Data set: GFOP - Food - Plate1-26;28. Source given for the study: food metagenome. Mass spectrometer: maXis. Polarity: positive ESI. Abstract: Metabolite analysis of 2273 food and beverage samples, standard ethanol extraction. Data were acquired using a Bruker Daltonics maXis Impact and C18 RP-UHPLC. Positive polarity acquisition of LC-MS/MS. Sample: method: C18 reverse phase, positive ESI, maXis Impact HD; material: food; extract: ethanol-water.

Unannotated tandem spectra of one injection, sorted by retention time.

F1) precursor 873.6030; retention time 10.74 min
"117.092","2";
"175.133","1";
"184.073","2";
"233.172","1";
"371.239","1";
"389.256","1";
"447.302","2";
"505.332","2";
"563.386","1";
"575.501","3";
"599.512","1";
"621.420","2";
"679.474","2";
"737.509","1";
"795.551","1";
"853.600","1";
"871.618","1";
"873.604","100"

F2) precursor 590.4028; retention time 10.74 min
"163.143","4";
"261.221","4";
"310.314","7";
"313.279","6";
"587.465","3";
"587.552","4";
"588.481","3";
"590.401","100"

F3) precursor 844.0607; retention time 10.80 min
"87.045","1";
"184.074","2";
"200.120","2";
"417.254","2";
"475.292","3";
"533.331","4";
"591.370","1";
"699.537","3";
"700.539","3";
"701.553","1";
"707.458","2";
"820.552","4";
"821.056","2";
"821.552","2";
"824.535","1";
"841.082","1";
"842.093","2";
"844.058","100"

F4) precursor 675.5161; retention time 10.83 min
"184.075","6";
"282.279","14";
"283.287","2";
"335.222","11";
"336.226","2";
"337.275","3";
"341.309","3";
"391.248","6";
"392.255","1";
"673.497","4";
"675.518","100"

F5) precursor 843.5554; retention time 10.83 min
"115.078","2";
"184.075","8";
"200.121","2";
"341.195","2";
"417.247","2";
"475.285","3";
"533.326","3";
"591.384","2";
"699.528","4";
"700.536","4";
"701.534","2";
"765.495","2";
"843.558","100"

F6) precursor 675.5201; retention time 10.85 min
"121.102","2";
"184.076","7";
"282.279","15";
"283.280","3";
"335.218","13";
"336.229","4";
"337.273","6";
"341.307","3";
"391.245","10";
"392.242","3";
"561.411","2";
"673.505","24";
"675.520","100"

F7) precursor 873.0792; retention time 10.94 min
"99.082","2";
"157.123","1";
"184.070","2";
"200.123","1";
"359.199","1";
"417.246","2";
"475.290","3";
"533.326","2";
"591.373","3";
"592.391","1";
"649.411","2";
"650.422","1";
"707.450","2";
"765.497","2";
"823.543","2";
"850.068","1";
"870.102","2";
"873.077","100"

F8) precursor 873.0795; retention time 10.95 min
"157.121","2";
"200.121","2";
"417.242","2";
"475.294","3";
"476.291","1";
"533.333","2";
"591.375","2";
"649.409","2";
"650.413","2";
"707.462","2";
"765.497","1";
"823.544","1";
"849.572","1";
"850.077","2";
"850.594","1";
"870.600","2";
"871.097","1";
"873.079","100"

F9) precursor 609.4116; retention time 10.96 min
"151.108","3";
"175.136","3";
"207.138","3";
"277.216","12";
"313.274","5";
"339.289","3";
"409.264","4";
"563.542","3";
"590.479","3";
"606.481","3";
"607.517","5";
"609.412","100"

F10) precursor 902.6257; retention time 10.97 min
"157.103","2";
"157.124","1";
"175.135","1";
"186.124","2";
"302.207","1";
"389.254","1";
"447.296","3";
"505.344","2";
"563.371","2";
"601.525","4";
"621.427","2";
"679.467","2";
"735.503","1";
"737.500","2";
"738.497","2";
"795.546","2";
"900.149","1";
"902.624","100"

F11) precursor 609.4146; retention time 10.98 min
"606.476","3";
"607.498","4";
"607.530","6";
"609.413","100"

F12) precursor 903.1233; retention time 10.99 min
"157.103","2";
"186.125","1";
"389.254","2";
"447.299","2";
"505.338","1";
"563.375","2";
"577.517","1";
"601.519","3";
"603.536","1";
"621.417","2";
"679.467","2";
"680.465","1";
"737.507","2";
"738.507","1";
"795.538","2";
"853.590","1";
"901.612","5";
"903.127","100"

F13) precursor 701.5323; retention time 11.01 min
"184.073","11";
"282.277","5";
"341.307","5";
"359.225","4";
"361.236","18";
"362.239","5";
"417.264","10";
"698.453","4";
"699.522","27";
"701.534","100"

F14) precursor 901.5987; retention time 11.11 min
"87.043","3";
"200.120","2";
"417.247","2";
"475.289","3";
"476.292","1";
"533.332","2";
"534.331","1";
"591.372","3";
"603.525","1";
"649.409","4";
"707.458","2";
"708.457","1";
"765.501","3";
"823.539","2";
"881.586","1";
"899.133","2";
"899.630","3";
"901.600","100"

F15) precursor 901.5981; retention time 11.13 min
"87.042","1";
"200.122","2";
"417.247","2";
"475.286","1";
"533.331","2";
"534.337","1";
"591.375","2";
"592.380","2";
"649.412","2";
"650.412","1";
"707.460","3";
"708.458","1";
"765.492","2";
"766.519","2";
"823.538","1";
"899.118","1";
"899.625","2";
"901.598","100"

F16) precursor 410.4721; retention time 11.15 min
"107.083","2";
"109.104","3";
"121.101","3";
"135.113","2";
"149.131","4";
"150.136","2";
"158.156","6";
"186.185","3";
"186.222","3";
"191.179","4";
"203.178","2";
"242.282","2";
"410.473","100"

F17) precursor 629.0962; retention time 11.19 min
"174.078","2";
"319.222","5";
"375.246","3";
"438.287","3";
"621.415","2";
"626.516","2";
"629.095","100"

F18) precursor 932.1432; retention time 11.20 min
"117.090","2";
"447.293","2";
"505.335","1";
"563.381","1";
"577.513","1";
"601.534","1";
"603.540","5";
"604.544","2";
"621.423","2";
"679.460","3";
"737.543","1";
"738.499","1";
"795.551","1";
"853.590","1";
"911.643","1";
"929.682","2";
"930.633","9";
"932.147","100"

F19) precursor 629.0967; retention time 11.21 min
"347.215","2";
"389.250","2";
"390.255","2";
"438.296","2";
"438.795","2";
"447.293","2";
"496.327","2";
"505.333","2";
"621.418","3";
"629.095","100"

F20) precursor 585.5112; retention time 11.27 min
"137.046","100";
"138.050","7";
"211.209","2";
"449.478","2";
"583.391","1";
"585.510","28"

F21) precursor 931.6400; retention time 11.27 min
"115.078","2";
"117.090","2";
"200.126","2";
"447.293","2";
"475.288","2";
"505.325","2";
"563.375","2";
"591.372","3";
"603.529","5";
"604.542","3";
"621.424","2";
"707.471","2";
"765.492","2";
"823.538","2";
"907.623","2";
"908.124","2";
"928.637","2";
"931.638","100"

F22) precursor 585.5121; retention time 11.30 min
"137.046","100";
"138.050","8";
"139.049","2";
"558.020","2";
"582.370","3";
"582.868","2";
"583.380","2";
"585.514","27"

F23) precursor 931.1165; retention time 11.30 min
"99.082","1";
"117.093","1";
"157.120","1";
"258.165","1";
"417.244","2";
"475.293","2";
"533.330","3";
"591.370","2";
"592.370","1";
"603.535","4";
"604.529","2";
"649.415","4";
"679.462","1";
"707.465","2";
"765.503","1";
"823.537","2";
"928.151","2";
"931.121","100"

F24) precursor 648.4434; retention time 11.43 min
"389.250","2";
"438.287","2";
"447.286","2";
"645.506","3";
"648.443","100"

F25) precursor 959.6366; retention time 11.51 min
"87.046","2";
"99.081","2";
"117.093","2";
"200.117","2";
"389.253","2";
"417.244","2";
"475.303","2";
"533.332","3";
"603.537","6";
"604.540","4";
"605.542","3";
"621.425","2";
"649.429","2";
"707.466","2";
"765.495","3";
"957.156","3";
"957.656","3";
"959.639","100"

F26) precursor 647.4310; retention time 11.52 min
"389.253","9";
"409.769","8";
"438.783","7";
"447.293","7";
"505.328","8";
"621.411","10";
"632.108","7";
"632.757","10";
"644.540","8";
"645.495","12";
"647.423","100"

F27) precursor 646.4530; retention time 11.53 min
"389.254","58";
"409.265","72";
"447.296","80";
"452.791","67";
"467.816","60";
"621.419","83";
"632.426","66";
"643.538","100"

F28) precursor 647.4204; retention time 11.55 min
"389.255","10";
"409.262","12";
"645.500","13";
"647.424","100"

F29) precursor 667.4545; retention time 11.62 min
"652.122","5";
"667.451","100"

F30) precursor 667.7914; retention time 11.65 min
"409.268","6";
"665.503","3";
"667.787","100"

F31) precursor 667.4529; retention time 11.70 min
"351.234","2";
"389.250","2";
"409.269","2";
"409.772","2";
"438.290","2";
"467.307","3";
"467.807","1";
"496.329","1";
"516.361","1";
"563.380","2";
"601.427","1";
"651.434","2";
"652.114","2";
"667.453","100"

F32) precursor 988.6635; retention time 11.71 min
"229.144","3";
"650.415","3";
"765.494","3";
"988.661","100"

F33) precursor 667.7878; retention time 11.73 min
"117.093","1";
"371.240","1";
"409.265","1";
"438.290","2";
"447.292","2";
"467.313","1";
"481.301","1";
"496.330","1";
"525.352","1";
"601.485","1";
"651.420","1";
"651.764","2";
"652.103","1";
"667.788","100"

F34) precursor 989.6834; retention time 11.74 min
"475.301","2";
"533.335","2";
"737.509","2";
"986.718","3";
"987.183","2";
"989.674","100"

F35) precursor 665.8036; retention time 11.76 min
"409.268","66";
"438.285","51";
"447.294","73";
"505.346","84";
"525.357","62";
"621.420","73";
"651.438","53";
"652.103","58";
"663.451","100"

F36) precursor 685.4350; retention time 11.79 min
"683.429","2";
"685.436","100"

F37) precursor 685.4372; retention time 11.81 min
"685.437","100"

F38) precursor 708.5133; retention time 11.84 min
"383.140","2";
"439.203","11";
"440.209","4";
"495.268","69";
"496.271","23";
"497.275","3";
"551.330","99";
"552.332","35";
"553.336","8";
"607.393","100";
"608.394","43";
"609.398","10";
"663.454","91";
"664.338","1";
"664.458","41";
"665.461","8";
"666.467","1";
"708.516","4"

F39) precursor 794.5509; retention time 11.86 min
"86.095","9";
"129.104","7";
"130.162","7";
"132.102","46";
"136.087","5";
"137.105","6";
"439.195","6";
"495.265","69";
"496.271","20";
"551.330","90";
"552.333","36";
"607.316","5";
"607.393","100";
"608.395","36";
"609.408","9";
"663.454","70";
"664.456","45";
"665.468","8"

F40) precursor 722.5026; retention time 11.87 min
"335.224","3";
"495.265","8";
"496.270","3";
"551.332","13";
"552.335","4";
"607.391","9";
"608.401","4";
"663.456","11";
"664.450","3";
"685.438","100";
"686.440","28";
"703.444","3";
"719.555","4";
"720.572","5"

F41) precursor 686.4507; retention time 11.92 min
"533.329","3";
"670.786","4";
"671.447","6";
"683.438","6";
"686.451","100"

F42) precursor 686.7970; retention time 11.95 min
"409.271","2";
"452.288","3";
"670.772","3";
"671.114","4";
"671.464","2";
"684.945","2";
"686.797","100"

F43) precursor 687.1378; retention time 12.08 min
"175.139","1";
"447.300","1";
"525.353","2";
"615.498","4";
"616.502","4";
"621.432","2";
"685.438","9";
"687.135","100"

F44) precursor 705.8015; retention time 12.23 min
"641.515","13";
"690.454","5";
"705.797","100"

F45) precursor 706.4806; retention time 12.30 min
"641.516","3";
"706.484","100"

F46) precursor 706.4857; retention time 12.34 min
"409.270","2";
"706.482","100"

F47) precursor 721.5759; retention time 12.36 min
"351.214","16";
"353.231","59";
"354.232","9";
"685.427","3";
"719.565","22";
"721.575","100"

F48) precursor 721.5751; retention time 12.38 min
"351.217","12";
"353.231","67";
"354.232","11";
"719.562","12";
"721.572","100"

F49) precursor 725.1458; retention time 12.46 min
"353.227","23";
"354.233","12";
"685.418","7";
"685.457","6";
"686.437","9";
"706.149","7";
"709.482","13";
"709.811","14";
"710.145","9";
"721.575","23";
"722.577","19";
"723.590","7";
"725.150","100"

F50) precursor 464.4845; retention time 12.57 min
"124.118","2";
"212.238","3";
"240.232","17";
"240.270","4";
"241.235","4";
"242.243","2";
"280.302","2";
"461.484","7";
"462.471","3";
"464.483","100"

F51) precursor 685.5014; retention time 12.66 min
"90.975","9";
"617.515","100";
"618.519","42";
"619.528","9";
"683.442","8"

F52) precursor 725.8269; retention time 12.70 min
"685.434","4";
"725.832","100"

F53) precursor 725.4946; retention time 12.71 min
"724.809","8";
"725.135","4";
"725.496","95";
"725.753","4";
"725.832","100"

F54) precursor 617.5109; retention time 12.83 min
"393.972","16";
"413.977","18";
"455.990","13";
"477.983","16";
"540.006","42";
"558.021","15";
"617.514","100"
